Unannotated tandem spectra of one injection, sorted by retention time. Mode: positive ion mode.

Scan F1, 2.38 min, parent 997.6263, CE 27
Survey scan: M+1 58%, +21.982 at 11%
m_z=184.0722, rel_int=100 / m_z=520.3367, rel_int=14 / m_z=502.3262, rel_int=4 / m_z=86.0960, rel_int=2

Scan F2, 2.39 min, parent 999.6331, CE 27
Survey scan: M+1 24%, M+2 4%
m_z=184.0721, rel_int=100 / m_z=185.0756, rel_int=19 / m_z=521.3395, rel_int=8 / m_z=186.0764, rel_int=6 / m_z=522.3424, rel_int=6 / m_z=520.3364, rel_int=5 / m_z=337.2714, rel_int=3 / m_z=86.0960, rel_int=3 / m_z=522.2535, rel_int=2

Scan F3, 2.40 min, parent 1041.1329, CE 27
m_z=184.0723, rel_int=100 / m_z=185.0755, rel_int=11 / m_z=521.3401, rel_int=10 / m_z=520.3369, rel_int=9 / m_z=86.0961, rel_int=2 / m_z=502.3266, rel_int=2 / m_z=503.3299, rel_int=2

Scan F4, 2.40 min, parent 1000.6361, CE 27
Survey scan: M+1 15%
m_z=184.0721, rel_int=100 / m_z=185.0757, rel_int=24 / m_z=186.0764, rel_int=12 / m_z=522.3420, rel_int=7 / m_z=521.3396, rel_int=7 / m_z=337.2715, rel_int=6 / m_z=523.3445, rel_int=5 / m_z=520.3368, rel_int=4 / m_z=338.2750, rel_int=4 / m_z=86.0960, rel_int=3 / m_z=522.2549, rel_int=2

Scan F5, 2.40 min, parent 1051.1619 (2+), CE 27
m_z=184.0721, rel_int=100 / m_z=542.3179, rel_int=62 / m_z=104.1064, rel_int=43 / m_z=520.3366, rel_int=38 / m_z=483.2451, rel_int=36 / m_z=198.0877, rel_int=14 / m_z=543.3226, rel_int=11 / m_z=86.0960, rel_int=10 / m_z=173.5004, rel_int=10 / m_z=1051.1534, rel_int=10 / m_z=531.3203, rel_int=9 / m_z=337.2721, rel_int=8 / m_z=502.3251, rel_int=8 / m_z=521.3391, rel_int=7

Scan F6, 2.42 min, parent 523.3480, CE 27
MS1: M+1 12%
m_z=184.0722, rel_int=100 / m_z=186.0765, rel_int=65 / m_z=185.0757, rel_int=53 / m_z=187.0798, rel_int=13 / m_z=104.1064, rel_int=7 / m_z=523.3453, rel_int=5 / m_z=505.3347, rel_int=5 / m_z=338.2748, rel_int=4 / m_z=86.0960, rel_int=3 / m_z=105.1098, rel_int=3

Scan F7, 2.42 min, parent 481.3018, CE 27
m_z=340.2803, rel_int=100 / m_z=309.2960, rel_int=94 / m_z=338.2747, rel_int=62 / m_z=339.2775, rel_int=28 / m_z=308.2927, rel_int=16 / m_z=337.2708, rel_int=7 / m_z=95.0850, rel_int=4 / m_z=81.0695, rel_int=3 / m_z=96.0883, rel_int=3 / m_z=109.1007, rel_int=3 / m_z=123.1159, rel_int=2

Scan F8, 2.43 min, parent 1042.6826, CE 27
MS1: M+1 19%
m_z=184.0721, rel_int=100 / m_z=185.0756, rel_int=23 / m_z=186.0765, rel_int=12 / m_z=521.3393, rel_int=9 / m_z=522.3423, rel_int=8 / m_z=104.1065, rel_int=6 / m_z=520.3369, rel_int=5 / m_z=523.3454, rel_int=5 / m_z=86.0960, rel_int=4 / m_z=483.2451, rel_int=3 / m_z=542.3177, rel_int=3 / m_z=484.2477, rel_int=2 / m_z=504.3320, rel_int=2 / m_z=146.9810, rel_int=2

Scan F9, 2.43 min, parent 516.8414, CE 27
m_z=473.1950, rel_int=100 / m_z=455.1861, rel_int=72 / m_z=457.2304, rel_int=58 / m_z=179.9811, rel_int=48 / m_z=474.1999, rel_int=48 / m_z=104.1064, rel_int=26 / m_z=146.9808, rel_int=26 / m_z=456.1873, rel_int=18 / m_z=405.2899, rel_int=16 / m_z=405.3637, rel_int=16 / m_z=405.3259, rel_int=15 / m_z=298.9153, rel_int=13 / m_z=77.0415, rel_int=13 / m_z=503.5553, rel_int=12

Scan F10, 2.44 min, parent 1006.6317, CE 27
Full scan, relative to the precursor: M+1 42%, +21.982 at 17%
m_z=184.0721, rel_int=100 / m_z=520.3363, rel_int=20 / m_z=483.2449, rel_int=14 / m_z=542.3181, rel_int=12 / m_z=104.1064, rel_int=10 / m_z=146.9808, rel_int=5 / m_z=502.3255, rel_int=5 / m_z=86.0960, rel_int=4 / m_z=484.2491, rel_int=2 / m_z=337.2717, rel_int=2

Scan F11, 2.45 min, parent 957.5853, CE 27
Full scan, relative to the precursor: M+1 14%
m_z=337.2715, rel_int=100 / m_z=338.2748, rel_int=86 / m_z=339.2779, rel_int=42 / m_z=479.2909, rel_int=2 / m_z=339.3013, rel_int=2

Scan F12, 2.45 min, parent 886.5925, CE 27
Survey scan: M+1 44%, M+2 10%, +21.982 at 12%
m_z=337.2714, rel_int=100

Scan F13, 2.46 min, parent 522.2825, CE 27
m_z=184.0724, rel_int=100 / m_z=185.0757, rel_int=39 / m_z=186.0766, rel_int=28 / m_z=104.1065, rel_int=19 / m_z=504.3326, rel_int=7 / m_z=105.1098, rel_int=6 / m_z=86.0961, rel_int=3

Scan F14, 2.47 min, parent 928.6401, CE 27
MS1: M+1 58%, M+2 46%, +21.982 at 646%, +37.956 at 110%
m_z=184.0721, rel_int=100 / m_z=520.3365, rel_int=33 / m_z=104.1065, rel_int=19 / m_z=502.3265, rel_int=8 / m_z=86.0959, rel_int=3

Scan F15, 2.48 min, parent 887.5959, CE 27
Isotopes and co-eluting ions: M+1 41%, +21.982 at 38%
m_z=337.2713, rel_int=100 / m_z=338.2747, rel_int=78 / m_z=461.2828, rel_int=3 / m_z=306.2767, rel_int=3 / m_z=478.2901, rel_int=3

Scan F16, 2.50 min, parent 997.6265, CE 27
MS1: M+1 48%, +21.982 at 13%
m_z=184.0722, rel_int=100 / m_z=520.3365, rel_int=54 / m_z=104.1065, rel_int=26 / m_z=502.3262, rel_int=13 / m_z=86.0960, rel_int=3

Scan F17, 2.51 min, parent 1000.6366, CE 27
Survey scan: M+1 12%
m_z=184.0721, rel_int=100 / m_z=104.1064, rel_int=31 / m_z=185.0757, rel_int=27 / m_z=521.3395, rel_int=25 / m_z=522.3422, rel_int=24 / m_z=520.3364, rel_int=15 / m_z=186.0765, rel_int=14 / m_z=523.3457, rel_int=14 / m_z=105.1098, rel_int=8 / m_z=503.3295, rel_int=6 / m_z=337.2720, rel_int=6 / m_z=523.2557, rel_int=5 / m_z=504.3344, rel_int=5 / m_z=338.2752, rel_int=5

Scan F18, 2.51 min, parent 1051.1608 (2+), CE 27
m_z=104.1064, rel_int=100 / m_z=184.0722, rel_int=72 / m_z=520.3362, rel_int=65 / m_z=542.3185, rel_int=62 / m_z=483.2447, rel_int=33 / m_z=173.4984, rel_int=31 / m_z=502.3258, rel_int=13 / m_z=543.3208, rel_int=12 / m_z=521.3388, rel_int=11 / m_z=86.0958, rel_int=10 / m_z=534.3533, rel_int=10 / m_z=198.0875, rel_int=7 / m_z=1051.1533, rel_int=6 / m_z=484.2491, rel_int=5

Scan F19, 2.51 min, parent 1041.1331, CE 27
m_z=184.0722, rel_int=100 / m_z=520.3367, rel_int=34 / m_z=521.3399, rel_int=34 / m_z=104.1065, rel_int=31 / m_z=185.0756, rel_int=11 / m_z=502.3262, rel_int=8 / m_z=503.3295, rel_int=7 / m_z=105.1098, rel_int=3 / m_z=86.0960, rel_int=3 / m_z=522.3427, rel_int=2

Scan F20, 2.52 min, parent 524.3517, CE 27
m_z=339.2871, rel_int=100 / m_z=184.0722, rel_int=7 / m_z=186.0765, rel_int=7 / m_z=185.0758, rel_int=4 / m_z=104.1065, rel_int=4 / m_z=265.2509, rel_int=3 / m_z=187.0800, rel_int=3 / m_z=95.0851, rel_int=2 / m_z=352.2821, rel_int=2 / m_z=524.3482, rel_int=2 / m_z=88.0389, rel_int=2 / m_z=135.1161, rel_int=2 / m_z=121.1005, rel_int=2 / m_z=105.1098, rel_int=2

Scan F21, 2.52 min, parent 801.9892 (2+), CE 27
m_z=542.3182, rel_int=100 / m_z=483.2450, rel_int=95 / m_z=104.1064, rel_int=54 / m_z=146.9809, rel_int=13 / m_z=543.3232, rel_int=10 / m_z=484.2476, rel_int=8 / m_z=86.0960, rel_int=8 / m_z=431.2853, rel_int=8 / m_z=337.2710, rel_int=5 / m_z=173.5045, rel_int=5 / m_z=359.2527, rel_int=3 / m_z=483.2859, rel_int=3 / m_z=184.0718, rel_int=3 / m_z=173.4950, rel_int=3

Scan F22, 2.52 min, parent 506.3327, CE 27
m_z=377.1755, rel_int=100 / m_z=433.2379, rel_int=71 / m_z=376.1727, rel_int=63 / m_z=489.3003, rel_int=33 / m_z=432.2349, rel_int=22 / m_z=375.1690, rel_int=12 / m_z=184.0720, rel_int=7 / m_z=320.1107, rel_int=5 / m_z=321.1129, rel_int=5 / m_z=365.2664, rel_int=3 / m_z=337.2716, rel_int=3 / m_z=319.1068, rel_int=2

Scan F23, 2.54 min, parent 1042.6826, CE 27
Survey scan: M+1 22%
m_z=184.0721, rel_int=100 / m_z=104.1064, rel_int=45 / m_z=522.3422, rel_int=29 / m_z=521.3393, rel_int=28 / m_z=185.0756, rel_int=23 / m_z=520.3362, rel_int=16 / m_z=523.3445, rel_int=14 / m_z=186.0764, rel_int=12 / m_z=105.1098, rel_int=10 / m_z=483.2453, rel_int=9 / m_z=503.3289, rel_int=7 / m_z=504.3318, rel_int=6 / m_z=542.3180, rel_int=6 / m_z=484.2487, rel_int=6

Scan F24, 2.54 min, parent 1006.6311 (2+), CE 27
m_z=520.3364, rel_int=100 / m_z=184.0721, rel_int=73 / m_z=104.1064, rel_int=36 / m_z=542.3182, rel_int=27 / m_z=483.2451, rel_int=20 / m_z=502.3261, rel_int=14 / m_z=173.5040, rel_int=5 / m_z=543.3220, rel_int=4 / m_z=484.2489, rel_int=3 / m_z=173.4945, rel_int=3 / m_z=86.0959, rel_int=2

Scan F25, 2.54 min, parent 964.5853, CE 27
m_z=337.2714, rel_int=100 / m_z=460.2784, rel_int=7 / m_z=478.2900, rel_int=5 / m_z=483.2452, rel_int=4 / m_z=457.2305, rel_int=4 / m_z=104.1063, rel_int=3 / m_z=306.2766, rel_int=3 / m_z=263.2349, rel_int=3 / m_z=216.0619, rel_int=2

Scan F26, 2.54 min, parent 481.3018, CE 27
m_z=340.2804, rel_int=100 / m_z=309.2962, rel_int=99 / m_z=338.2747, rel_int=70 / m_z=339.2776, rel_int=28 / m_z=308.2933, rel_int=16 / m_z=337.2713, rel_int=9 / m_z=95.0849, rel_int=5 / m_z=96.0883, rel_int=3 / m_z=264.2386, rel_int=3 / m_z=81.0693, rel_int=3 / m_z=155.0091, rel_int=2 / m_z=307.2806, rel_int=2 / m_z=266.2443, rel_int=2 / m_z=83.0849, rel_int=2

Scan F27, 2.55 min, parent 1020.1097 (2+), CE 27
m_z=542.3181, rel_int=100 / m_z=483.2449, rel_int=46 / m_z=104.1064, rel_int=29 / m_z=543.3214, rel_int=10 / m_z=184.0721, rel_int=4 / m_z=484.2484, rel_int=4 / m_z=146.9809, rel_int=4 / m_z=520.3362, rel_int=3 / m_z=86.0960, rel_int=2

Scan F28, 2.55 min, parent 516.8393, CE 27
m_z=473.1954, rel_int=100 / m_z=455.1845, rel_int=83 / m_z=474.1990, rel_int=41 / m_z=457.2299, rel_int=38 / m_z=148.8414, rel_int=26 / m_z=456.1878, rel_int=26 / m_z=148.8302, rel_int=24 / m_z=148.8508, rel_int=21 / m_z=104.1065, rel_int=20 / m_z=88.8935, rel_int=15 / m_z=311.2545, rel_int=14 / m_z=148.8200, rel_int=14 / m_z=378.7632, rel_int=13 / m_z=88.8901, rel_int=13

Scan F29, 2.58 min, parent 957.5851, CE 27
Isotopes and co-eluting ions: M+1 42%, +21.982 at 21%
m_z=338.2748, rel_int=100 / m_z=337.2713, rel_int=99 / m_z=339.2777, rel_int=42 / m_z=479.2924, rel_int=12 / m_z=461.2824, rel_int=7 / m_z=462.2852, rel_int=7 / m_z=460.2792, rel_int=6 / m_z=216.0610, rel_int=4 / m_z=480.2966, rel_int=4 / m_z=478.2900, rel_int=4 / m_z=263.2346, rel_int=4 / m_z=407.2006, rel_int=4 / m_z=418.2406, rel_int=3 / m_z=407.2271, rel_int=3

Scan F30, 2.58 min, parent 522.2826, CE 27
m_z=184.0723, rel_int=100 / m_z=104.1065, rel_int=41 / m_z=185.0757, rel_int=39 / m_z=186.0765, rel_int=27 / m_z=105.1098, rel_int=13 / m_z=504.3325, rel_int=13 / m_z=86.0960, rel_int=4 / m_z=337.2717, rel_int=2

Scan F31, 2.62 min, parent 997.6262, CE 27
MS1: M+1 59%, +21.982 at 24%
m_z=184.0721, rel_int=100 / m_z=520.3364, rel_int=63 / m_z=104.1065, rel_int=32 / m_z=502.3260, rel_int=15 / m_z=86.0960, rel_int=3

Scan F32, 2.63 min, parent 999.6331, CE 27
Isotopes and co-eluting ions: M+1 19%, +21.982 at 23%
m_z=184.0720, rel_int=100 / m_z=104.1064, rel_int=34 / m_z=521.3392, rel_int=30 / m_z=522.3423, rel_int=25 / m_z=520.3361, rel_int=21 / m_z=185.0755, rel_int=18 / m_z=522.2530, rel_int=17 / m_z=503.3291, rel_int=7 / m_z=461.2010, rel_int=6 / m_z=186.0763, rel_int=6 / m_z=504.3322, rel_int=6 / m_z=502.3257, rel_int=5 / m_z=105.1097, rel_int=5 / m_z=337.2711, rel_int=4

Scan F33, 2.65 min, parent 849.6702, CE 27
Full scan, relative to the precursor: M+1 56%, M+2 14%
m_z=184.0720, rel_int=100 / m_z=520.3361, rel_int=54 / m_z=104.1064, rel_int=32 / m_z=502.3256, rel_int=13 / m_z=86.0959, rel_int=3

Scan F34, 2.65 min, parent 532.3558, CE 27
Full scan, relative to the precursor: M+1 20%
m_z=375.1694, rel_int=100 / m_z=431.2317, rel_int=65 / m_z=487.2940, rel_int=29 / m_z=532.3517, rel_int=14 / m_z=319.1071, rel_int=7 / m_z=104.1062, rel_int=2 / m_z=184.0723, rel_int=2

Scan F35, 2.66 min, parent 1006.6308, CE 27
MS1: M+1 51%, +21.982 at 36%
m_z=184.0721, rel_int=100 / m_z=520.3363, rel_int=44 / m_z=104.1064, rel_int=34 / m_z=483.2446, rel_int=16 / m_z=502.3262, rel_int=12 / m_z=542.3184, rel_int=11 / m_z=86.0960, rel_int=4 / m_z=146.9809, rel_int=3 / m_z=484.2487, rel_int=2 / m_z=543.3196, rel_int=2 / m_z=337.2718, rel_int=2

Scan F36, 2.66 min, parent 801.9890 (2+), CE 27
m_z=542.3182, rel_int=100 / m_z=483.2449, rel_int=92 / m_z=104.1064, rel_int=55 / m_z=146.9808, rel_int=14 / m_z=543.3220, rel_int=13 / m_z=484.2488, rel_int=9 / m_z=86.0960, rel_int=5 / m_z=337.2704, rel_int=5 / m_z=173.5030, rel_int=5 / m_z=359.2528, rel_int=2 / m_z=1061.6517, rel_int=2

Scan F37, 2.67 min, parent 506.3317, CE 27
m_z=377.1755, rel_int=100 / m_z=433.2380, rel_int=72 / m_z=376.1728, rel_int=62 / m_z=489.3001, rel_int=31 / m_z=432.2350, rel_int=23 / m_z=365.2662, rel_int=21 / m_z=375.1696, rel_int=12 / m_z=320.1101, rel_int=6 / m_z=321.1129, rel_int=4 / m_z=184.0719, rel_int=4 / m_z=88.0387, rel_int=4 / m_z=334.3076, rel_int=2 / m_z=105.0691, rel_int=2

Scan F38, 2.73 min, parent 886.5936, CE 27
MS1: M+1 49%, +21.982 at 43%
m_z=337.2715, rel_int=100 / m_z=483.2460, rel_int=41 / m_z=542.3192, rel_int=26 / m_z=104.1064, rel_int=20 / m_z=146.9808, rel_int=10 / m_z=263.2354, rel_int=4 / m_z=724.5624, rel_int=4 / m_z=174.2146, rel_int=3 / m_z=86.0960, rel_int=3

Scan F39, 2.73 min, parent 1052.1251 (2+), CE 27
m_z=542.3184, rel_int=100 / m_z=483.2451, rel_int=70 / m_z=104.1065, rel_int=45 / m_z=520.3365, rel_int=30 / m_z=543.3219, rel_int=27 / m_z=184.0722, rel_int=18 / m_z=484.2475, rel_int=18 / m_z=173.5020, rel_int=10 / m_z=146.9805, rel_int=9 / m_z=148.8398, rel_int=7 / m_z=521.3388, rel_int=5 / m_z=86.0959, rel_int=4 / m_z=605.2686, rel_int=4 / m_z=483.2846, rel_int=4

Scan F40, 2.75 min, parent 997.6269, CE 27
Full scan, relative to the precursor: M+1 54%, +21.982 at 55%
m_z=184.0721, rel_int=100 / m_z=520.3365, rel_int=44 / m_z=104.1065, rel_int=24 / m_z=502.3264, rel_int=10 / m_z=86.0961, rel_int=3

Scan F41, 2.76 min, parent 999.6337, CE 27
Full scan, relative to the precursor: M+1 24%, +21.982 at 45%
m_z=184.0721, rel_int=100 / m_z=522.2532, rel_int=71 / m_z=104.1065, rel_int=26 / m_z=521.3403, rel_int=22 / m_z=185.0755, rel_int=20 / m_z=461.2019, rel_int=17 / m_z=520.3365, rel_int=16 / m_z=522.3422, rel_int=15 / m_z=337.2712, rel_int=12 / m_z=504.3319, rel_int=4 / m_z=502.3269, rel_int=3 / m_z=503.3334, rel_int=3 / m_z=483.2434, rel_int=3 / m_z=334.9363, rel_int=3

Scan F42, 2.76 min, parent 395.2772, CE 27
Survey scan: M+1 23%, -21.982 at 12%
m_z=395.2740, rel_int=100 / m_z=228.2024, rel_int=8 / m_z=227.1990, rel_int=3 / m_z=148.8477, rel_int=1 / m_z=148.8372, rel_int=1 / m_z=148.8575, rel_int=1 / m_z=148.8263, rel_int=1

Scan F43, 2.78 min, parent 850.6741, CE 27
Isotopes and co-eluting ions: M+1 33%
m_z=184.0721, rel_int=100 / m_z=521.3395, rel_int=26 / m_z=104.1065, rel_int=23 / m_z=520.3365, rel_int=22 / m_z=185.0756, rel_int=10 / m_z=667.4498, rel_int=10 / m_z=509.2743, rel_int=9 / m_z=503.3301, rel_int=6 / m_z=502.3269, rel_int=5 / m_z=105.1096, rel_int=2 / m_z=86.0958, rel_int=2

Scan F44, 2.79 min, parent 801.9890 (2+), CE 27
m_z=542.3182, rel_int=100 / m_z=483.2449, rel_int=93 / m_z=104.1065, rel_int=43 / m_z=173.5003, rel_int=19 / m_z=146.9808, rel_int=18 / m_z=543.3235, rel_int=13 / m_z=484.2493, rel_int=7 / m_z=86.0956, rel_int=7 / m_z=337.2711, rel_int=6 / m_z=164.6589, rel_int=4 / m_z=407.5769, rel_int=4 / m_z=180.4351, rel_int=3 / m_z=386.8155, rel_int=3 / m_z=184.0714, rel_int=3

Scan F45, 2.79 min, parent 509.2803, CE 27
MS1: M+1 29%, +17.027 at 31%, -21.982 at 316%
m_z=509.2758, rel_int=100 / m_z=184.0721, rel_int=45 / m_z=104.1065, rel_int=13 / m_z=185.0757, rel_int=11 / m_z=491.3299, rel_int=4 / m_z=453.2130, rel_int=4 / m_z=105.1099, rel_int=3 / m_z=86.0959, rel_int=1 / m_z=337.2713, rel_int=1

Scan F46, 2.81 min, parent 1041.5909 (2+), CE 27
m_z=542.3182, rel_int=100 / m_z=483.2448, rel_int=59 / m_z=184.0720, rel_int=41 / m_z=104.1064, rel_int=39 / m_z=521.3395, rel_int=21 / m_z=520.3365, rel_int=18 / m_z=173.4993, rel_int=18 / m_z=522.3409, rel_int=13 / m_z=146.9805, rel_int=10 / m_z=185.0755, rel_int=9 / m_z=522.2532, rel_int=8 / m_z=543.3210, rel_int=7 / m_z=86.0957, rel_int=5 / m_z=1999.7025, rel_int=4

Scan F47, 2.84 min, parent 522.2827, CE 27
m_z=184.0722, rel_int=100 / m_z=185.0756, rel_int=40 / m_z=186.0764, rel_int=28 / m_z=104.1065, rel_int=27 / m_z=504.3322, rel_int=10 / m_z=105.1098, rel_int=9 / m_z=337.2715, rel_int=6 / m_z=461.2009, rel_int=4 / m_z=86.0960, rel_int=3

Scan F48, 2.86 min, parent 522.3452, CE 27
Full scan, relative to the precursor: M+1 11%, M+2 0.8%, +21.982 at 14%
m_z=184.0723, rel_int=100 / m_z=185.0757, rel_int=39 / m_z=186.0765, rel_int=27 / m_z=104.1065, rel_int=27 / m_z=522.3428, rel_int=13 / m_z=105.1098, rel_int=9 / m_z=504.3324, rel_int=9 / m_z=337.2715, rel_int=5 / m_z=461.2012, rel_int=4 / m_z=86.0961, rel_int=3

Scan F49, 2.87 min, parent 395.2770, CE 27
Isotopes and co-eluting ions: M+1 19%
m_z=395.2741, rel_int=100 / m_z=228.2026, rel_int=4 / m_z=227.1984, rel_int=2 / m_z=279.2304, rel_int=1 / m_z=269.0483, rel_int=1 / m_z=160.9491, rel_int=1 / m_z=251.0674, rel_int=1 / m_z=235.0674, rel_int=1 / m_z=179.9966, rel_int=1

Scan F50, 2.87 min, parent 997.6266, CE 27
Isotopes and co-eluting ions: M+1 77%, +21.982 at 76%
m_z=184.0721, rel_int=100 / m_z=520.3364, rel_int=44 / m_z=104.1065, rel_int=23 / m_z=502.3254, rel_int=10 / m_z=86.0959, rel_int=4 / m_z=483.2446, rel_int=2 / m_z=124.9991, rel_int=2

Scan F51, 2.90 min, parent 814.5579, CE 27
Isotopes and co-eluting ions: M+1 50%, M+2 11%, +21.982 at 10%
m_z=459.2451, rel_int=100 / m_z=518.3182, rel_int=94 / m_z=146.9809, rel_int=39 / m_z=313.2715, rel_int=20 / m_z=86.0960, rel_int=9

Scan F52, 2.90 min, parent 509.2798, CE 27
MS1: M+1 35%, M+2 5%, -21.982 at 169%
m_z=509.2757, rel_int=100 / m_z=184.0721, rel_int=41 / m_z=104.1064, rel_int=12 / m_z=185.0757, rel_int=9 / m_z=491.3293, rel_int=4 / m_z=453.2139, rel_int=4 / m_z=105.1097, rel_int=3 / m_z=86.0959, rel_int=1

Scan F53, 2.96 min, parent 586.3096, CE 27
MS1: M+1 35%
m_z=459.2452, rel_int=100 / m_z=518.3182, rel_int=77 / m_z=146.9808, rel_int=48 / m_z=313.2715, rel_int=22 / m_z=86.0960, rel_int=9

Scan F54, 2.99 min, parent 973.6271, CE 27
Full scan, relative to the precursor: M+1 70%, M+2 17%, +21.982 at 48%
m_z=184.0721, rel_int=100 / m_z=496.3366, rel_int=15 / m_z=478.3259, rel_int=4 / m_z=104.1062, rel_int=3 / m_z=459.2467, rel_int=3

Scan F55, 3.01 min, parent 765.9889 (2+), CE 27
m_z=518.3184, rel_int=100 / m_z=459.2453, rel_int=66 / m_z=146.9809, rel_int=27 / m_z=519.3215, rel_int=10 / m_z=313.2713, rel_int=10 / m_z=173.4984, rel_int=6 / m_z=86.0960, rel_int=6 / m_z=460.2487, rel_int=5 / m_z=104.1064, rel_int=3

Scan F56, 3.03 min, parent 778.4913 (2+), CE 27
m_z=518.3185, rel_int=100 / m_z=459.2452, rel_int=73 / m_z=542.3186, rel_int=42 / m_z=483.2447, rel_int=40 / m_z=146.9808, rel_int=36 / m_z=173.4988, rel_int=27 / m_z=519.3226, rel_int=20 / m_z=104.1065, rel_int=19 / m_z=460.2486, rel_int=14 / m_z=313.2716, rel_int=12 / m_z=86.0958, rel_int=9 / m_z=543.3229, rel_int=8 / m_z=484.2466, rel_int=7 / m_z=518.3627, rel_int=5

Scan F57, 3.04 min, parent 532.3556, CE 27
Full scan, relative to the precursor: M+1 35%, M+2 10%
m_z=375.1694, rel_int=100 / m_z=431.2316, rel_int=68 / m_z=487.2939, rel_int=28 / m_z=532.3520, rel_int=11 / m_z=319.1060, rel_int=7 / m_z=431.2657, rel_int=2

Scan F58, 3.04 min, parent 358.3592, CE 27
m_z=358.3563, rel_int=100 / m_z=340.3461, rel_int=3 / m_z=106.0857, rel_int=1 / m_z=88.0753, rel_int=1

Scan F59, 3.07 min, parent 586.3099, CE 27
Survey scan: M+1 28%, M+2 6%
m_z=459.2452, rel_int=100 / m_z=518.3183, rel_int=80 / m_z=146.9809, rel_int=46 / m_z=313.2715, rel_int=25 / m_z=86.0960, rel_int=10

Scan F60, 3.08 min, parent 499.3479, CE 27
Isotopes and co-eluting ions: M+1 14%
m_z=184.0721, rel_int=100 / m_z=186.0764, rel_int=70 / m_z=185.0756, rel_int=55 / m_z=187.0799, rel_int=16 / m_z=86.0960, rel_int=3 / m_z=481.3330, rel_int=3 / m_z=499.3453, rel_int=3

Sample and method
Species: Helicoverpa armigera
Instrument: Thermo Fusion Tribrid Orbitrap
Time: mid response (12-24 h)
Material: whole larvae
Medium: artificial diet
Method: positive mode
Treatment: artificial diet (control)
Sample: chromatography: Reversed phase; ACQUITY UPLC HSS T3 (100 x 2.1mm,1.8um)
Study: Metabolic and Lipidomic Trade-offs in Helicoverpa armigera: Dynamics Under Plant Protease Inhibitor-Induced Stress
